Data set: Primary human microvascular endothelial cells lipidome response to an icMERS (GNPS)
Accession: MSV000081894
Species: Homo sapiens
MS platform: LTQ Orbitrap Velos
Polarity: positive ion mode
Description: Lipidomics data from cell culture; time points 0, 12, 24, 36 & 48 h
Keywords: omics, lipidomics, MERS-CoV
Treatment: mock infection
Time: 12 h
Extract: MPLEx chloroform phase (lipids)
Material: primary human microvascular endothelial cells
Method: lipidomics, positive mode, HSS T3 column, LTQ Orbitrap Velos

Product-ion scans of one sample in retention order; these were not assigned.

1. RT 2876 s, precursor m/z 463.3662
99.1032  24 | 100.1250  13 | 141.1178  40 | 142.1321  22 | 155.1651  21 | 156.1651  18 | 289.2273  14 | 290.1501  30 | 291.2575  31 | 295.2055  13 | 304.1849  23 | 305.2971  33 | 308.2274  14 | 309.2012  19 | 323.2464  17 | 351.2086  50 | 407.3420  13 | 445.4676  100

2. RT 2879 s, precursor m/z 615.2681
239.3040  25 | 241.3022  6 | 341.2504  8 | 342.1129  11 | 557.5901  4 | 596.9413  10 | 597.7322  52 | 598.4196  100 | 607.2094  4

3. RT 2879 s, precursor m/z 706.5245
184.0726  100 | 185.0761  26 | 186.0769  12

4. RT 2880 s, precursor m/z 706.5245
184.0464  100 | 185.0632  29 | 186.0855  13

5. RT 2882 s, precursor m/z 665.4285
591.3605  10 | 609.3530  40 | 647.4715  100

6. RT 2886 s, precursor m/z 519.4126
151.0688  7 | 193.1619  6 | 461.4654  5 | 463.3953  35 | 483.5391  7 | 501.4942  100 | 502.4981  8

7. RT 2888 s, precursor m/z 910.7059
133.0851  9 | 227.1997  7 | 255.2309  26 | 265.0086  5 | 283.0176  100 | 283.2619  33 | 284.0208  16 | 311.2932  29 | 341.3036  5 | 342.3086  4 | 628.5329  11 | 650.5183  15

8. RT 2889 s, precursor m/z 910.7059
255.1880  23 | 283.0864  74 | 284.1433  5 | 311.3087  30 | 628.6460  8 | 629.6780  5 | 649.5317  17 | 650.5228  100 | 651.6108  95 | 880.4624  20 | 881.2263  5 | 892.8572  7 | 893.8311  20 | 902.3478  7

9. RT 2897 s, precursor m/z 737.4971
184.0726  26 | 185.0761  4 | 199.1685  8 | 227.1996  100 | 228.2031  40 | 255.2309  97 | 256.2343  48 | 283.2621  7 | 309.2791  4

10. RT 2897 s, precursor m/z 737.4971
184.1159  6 | 227.1993  80 | 228.1614  20 | 255.1979  100 | 256.2074  26 | 283.2535  5 | 552.6185  16 | 596.5502  16 | 719.6989  7 | 720.6424  5

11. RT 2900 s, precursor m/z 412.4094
301.1964  8 | 356.4250  4 | 359.3970  6 | 376.7594  4 | 377.4065  70 | 393.7712  7 | 394.4782  100 | 395.4579  52

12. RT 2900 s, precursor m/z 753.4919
132.1136  4 | 145.8702  5 | 146.9811  100 | 184.0726  91 | 185.0754  11 | 199.1351  5 | 227.2026  4 | 300.7993  4 | 309.2766  9 | 348.7130  4 | 373.2445  4 | 390.2983  7 | 547.4686  19 | 548.4726  30 | 569.4521  57 | 570.4550  98 | 693.4414  27 | 694.4476  75

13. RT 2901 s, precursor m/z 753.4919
569.3728  5 | 570.4512  16 | 693.4089  31 | 694.4536  100 | 735.6451  10 | 736.6066  5

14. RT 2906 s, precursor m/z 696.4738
640.4045  16 | 648.4315  30 | 679.4067  100

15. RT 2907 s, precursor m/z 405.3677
293.2755  100 | 294.2942  12 | 387.4122  20

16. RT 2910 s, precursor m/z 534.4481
227.2628  7 | 228.2408  10 | 309.3064  6 | 347.2618  7 | 348.2580  10 | 447.4799  7 | 474.5435  6 | 476.5599  8 | 479.2481  63 | 488.4935  4 | 498.5728  6 | 502.4721  6 | 516.4639  100 | 517.4099  48 | 525.7048  5

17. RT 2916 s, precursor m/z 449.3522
85.1175  30 | 99.0881  26 | 100.1035  15 | 141.1080  85 | 142.1477  66 | 143.1405  15 | 149.0154  11 | 150.0871  8 | 151.0429  7 | 289.3212  34 | 290.1688  94 | 291.1482  100 | 307.2888  6 | 308.1758  19 | 309.1893  29 | 391.4020  18 | 431.4675  74

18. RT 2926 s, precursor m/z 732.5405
184.0528  100 | 185.0204  25 | 186.0396  11 | 227.1645  6 | 255.2086  7 | 715.5386  9

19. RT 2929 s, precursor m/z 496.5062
440.3283  10 | 478.6612  32 | 479.5024  100

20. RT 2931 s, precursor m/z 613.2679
239.2307  34 | 340.0313  17 | 594.5562  5 | 596.1771  100

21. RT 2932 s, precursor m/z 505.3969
137.1414  8 | 221.2293  4 | 349.2523  5 | 365.2405  5 | 375.4291  8 | 377.3282  6 | 445.5063  4 | 447.3902  8 | 449.3539  32 | 459.5257  14 | 460.4467  4 | 487.4413  100 | 488.5486  6 | 497.4939  8

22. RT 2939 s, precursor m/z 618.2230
242.7930  9 | 279.2840  12 | 309.3683  11 | 333.3211  6 | 341.3276  7 | 520.7067  7 | 531.5471  6 | 558.7827  18 | 559.7216  19 | 560.6779  14 | 561.5544  7 | 562.4221  13 | 571.5331  6 | 573.6058  15 | 582.7679  10 | 599.6038  82 | 600.6203  100 | 601.5106  28

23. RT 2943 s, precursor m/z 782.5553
184.0208  100 | 185.0212  23 | 186.0231  9 | 641.5406  11 | 764.6309  5

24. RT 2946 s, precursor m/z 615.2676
239.2379  29 | 241.3059  7 | 341.0426  5 | 342.1281  12 | 597.4410  21 | 598.2709  100

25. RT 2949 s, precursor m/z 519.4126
123.0708  5 | 151.1857  7 | 461.4506  4 | 463.4019  15 | 473.3474  7 | 477.3773  7 | 483.4531  16 | 501.4944  100 | 502.4572  7

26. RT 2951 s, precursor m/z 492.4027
437.2235  8 | 447.2928  100 | 474.4081  19

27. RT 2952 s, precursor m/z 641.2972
95.0853  9 | 111.1148  6 | 115.8741  6 | 131.1453  6 | 135.9461  7 | 251.9686  6 | 276.0971  6 | 301.3746  6 | 335.6524  6 | 340.0025  12 | 358.9037  7 | 385.4133  6 | 529.3400  44 | 554.9907  6 | 584.4896  6 | 585.4038  100 | 610.0473  6 | 630.7884  5

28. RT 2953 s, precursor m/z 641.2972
340.0099  9 | 355.3894  7 | 529.5478  7 | 585.4394  100 | 622.9897  7 | 623.7278  23 | 624.4048  22 | 632.6656  4

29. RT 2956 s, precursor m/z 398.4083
326.3764  6 | 354.3732  9 | 368.3859  15 | 370.4027  100 | 380.3869  56

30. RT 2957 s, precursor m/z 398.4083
127.1415  6 | 199.1631  5 | 299.2244  32 | 327.3105  5 | 338.4033  5 | 342.3725  7 | 353.4197  5 | 368.4437  11 | 371.4069  14 | 380.4489  100 | 381.4582  26

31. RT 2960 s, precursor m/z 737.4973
184.0393  15 | 227.1543  7 | 255.1941  12 | 281.2693  22 | 283.3318  7 | 309.2965  13 | 482.4876  49 | 483.5278  46 | 551.5588  10 | 552.5856  100 | 596.5374  91 | 625.6592  9 | 661.4749  47 | 678.5574  52 | 679.5630  28 | 718.6171  10 | 719.7173  39 | 720.6734  17

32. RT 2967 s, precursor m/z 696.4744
639.3538  5 | 640.4093  37 | 648.5233  28 | 678.8643  14 | 679.4962  100

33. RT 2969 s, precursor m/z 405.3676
293.2617  100 | 294.2575  7 | 387.3975  11

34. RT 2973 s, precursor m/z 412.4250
90.0542  4 | 189.0152  6 | 300.3253  12 | 301.1396  25 | 310.3076  5 | 324.9869  4 | 338.3406  21 | 351.3601  5 | 356.3878  7 | 384.4137  6 | 394.4023  100

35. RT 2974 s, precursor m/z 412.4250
301.3116  6 | 352.3828  4 | 394.4683  100 | 395.4834  13

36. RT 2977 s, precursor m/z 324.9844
123.1151  5 | 165.1909  5 | 211.2660  7 | 227.1682  7 | 267.2547  35 | 279.1562  21 | 280.1782  39 | 283.3072  8 | 291.3466  6 | 307.2409  100

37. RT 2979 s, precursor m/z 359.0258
97.9081  45 | 99.8640  41 | 109.1009  100 | 111.1143  45 | 135.1162  100 | 158.9970  47 | 191.1786  66 | 262.2792  50 | 303.1118  99

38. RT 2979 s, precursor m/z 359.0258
121.1264  16 | 144.8798  10 | 177.2225  29 | 191.1997  63 | 205.2637  10 | 217.2537  10 | 247.2889  9 | 249.2005  12 | 271.0255  10 | 275.2256  16 | 289.3601  12 | 302.2516  16 | 303.2833  25 | 314.2793  11 | 328.7747  11 | 331.4022  31 | 341.2971  100 | 342.3644  18

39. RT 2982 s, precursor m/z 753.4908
146.9811  44 | 184.0725  100 | 185.0761  11 | 547.4687  10 | 548.4705  16 | 569.4495  18 | 570.4522  31 | 649.4265  19 | 694.4476  7

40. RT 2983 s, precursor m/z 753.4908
184.0408  15 | 569.4407  4 | 570.4673  17 | 612.5955  5 | 649.6217  4 | 680.4417  5 | 693.4307  44 | 694.4363  100 | 695.3782  5 | 706.5571  6 | 707.4894  30 | 735.7043  12 | 736.5276  5

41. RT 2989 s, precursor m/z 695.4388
419.2213  7 | 475.2914  10 | 583.3925  12 | 639.4358  100 | 647.4905  46

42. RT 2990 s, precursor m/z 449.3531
85.0882  17 | 86.1204  6 | 99.1049  16 | 100.1330  8 | 123.0165  7 | 141.1140  45 | 142.1065  32 | 143.0944  15 | 165.1982  5 | 289.1278  19 | 290.1434  54 | 291.1206  44 | 307.1927  6 | 308.1573  14 | 309.1656  18 | 391.3651  13 | 431.4218  78 | 433.0308  100

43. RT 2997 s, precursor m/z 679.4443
567.3458  12 | 605.4261  7 | 607.4332  8 | 623.4074  83 | 661.4583  100

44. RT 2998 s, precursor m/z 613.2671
239.2762  37 | 327.2759  8 | 340.0110  16 | 357.2155  5 | 452.4119  7 | 482.4415  15 | 483.4149  4 | 555.5042  6 | 557.5040  17 | 594.5792  67 | 595.6614  100 | 596.3129  72

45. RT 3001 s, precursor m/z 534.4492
293.1868  5 | 347.3680  7 | 348.2358  9 | 356.4358  23 | 423.2781  5 | 471.4012  5 | 474.4392  6 | 476.4666  9 | 478.3737  11 | 479.2701  65 | 488.5453  5 | 492.5248  4 | 498.5341  9 | 499.4406  6 | 502.5145  5 | 516.4654  100 | 517.4111  25

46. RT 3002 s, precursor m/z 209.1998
148.9793  100 | 167.0419  72 | 182.1550  9 | 191.0468  96

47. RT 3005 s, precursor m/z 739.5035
598.5873  33 | 648.5352  8 | 721.2783  6 | 722.4286  100

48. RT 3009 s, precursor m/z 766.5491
184.1233  6 | 373.3943  4 | 375.4083  6 | 413.2638  4 | 580.7430  4 | 581.6750  17 | 583.4946  5 | 624.9251  6 | 625.5856  100 | 647.4647  7 | 668.6262  5 | 679.5346  43 | 707.4832  22 | 708.6855  7 | 748.4835  16 | 749.4821  36

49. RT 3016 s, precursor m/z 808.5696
183.9973  100 | 185.0206  15 | 185.9851  8 | 222.0739  5 | 537.2670  7 | 621.4240  16 | 623.5516  10 | 634.4589  6 | 648.5934  7 | 649.4728  25 | 650.4427  19 | 666.4528  11 | 677.2925  6 | 678.5143  20 | 694.5738  9 | 762.5096  10 | 790.7010  6 | 791.8409  5

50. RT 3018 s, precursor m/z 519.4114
151.1534  4 | 459.4885  5 | 461.4086  6 | 463.4641  14 | 473.5307  5 | 483.4791  6 | 501.4421  100 | 502.3372  8

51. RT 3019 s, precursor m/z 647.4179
423.1698  1 | 479.2322  5 | 535.2945  18 | 591.3566  22 | 647.4189  100

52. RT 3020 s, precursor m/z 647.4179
479.2810  6 | 535.3403  14 | 591.4204  100 | 629.6456  4

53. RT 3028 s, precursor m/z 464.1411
149.0454  21 | 207.8922  8 | 321.2436  7 | 329.8601  8 | 341.0153  18 | 342.0169  14 | 343.0139  100 | 346.7346  7 | 351.3192  17 | 359.0291  15 | 360.0293  12 | 361.0244  75 | 371.0308  7 | 431.0836  31

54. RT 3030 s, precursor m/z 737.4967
184.0415  12 | 482.4037  5 | 551.4880  10 | 552.5786  100 | 625.5850  8 | 639.3970  6 | 677.6276  5 | 678.5997  8 | 679.4979  55 | 719.7058  7 | 720.7191  6 | 728.4906  5

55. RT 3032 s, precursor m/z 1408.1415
703.6390  77 | 704.6147  100 | 705.5806  27 | 718.6226  4 | 886.1392  5 | 886.7599  41 | 887.6887  75 | 888.6555  25

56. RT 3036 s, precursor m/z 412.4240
300.3352  34 | 301.1426  7 | 352.3478  5 | 370.4314  5 | 384.4337  4 | 394.4048  100 | 395.4347  13

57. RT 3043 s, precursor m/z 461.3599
113.0647  11 | 149.1053  16 | 155.1155  62 | 195.0867  12 | 289.0758  100 | 303.1961  86 | 307.2174  36 | 321.3112  18 | 443.4830  8 | 445.1175  52

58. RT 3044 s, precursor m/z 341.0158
324.9852  18 | 326.9646  1 | 341.0163  100

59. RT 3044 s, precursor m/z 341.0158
97.0911  4 | 109.1288  5 | 322.3508  4 | 323.3494  14 | 325.0290  100 | 326.0397  56 | 326.9846  7

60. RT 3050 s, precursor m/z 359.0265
91.0541  58 | 121.1000  82 | 123.1152  48 | 127.0336  42 | 148.9745  40 | 149.1333  73 | 251.0463  91 | 265.0216  100
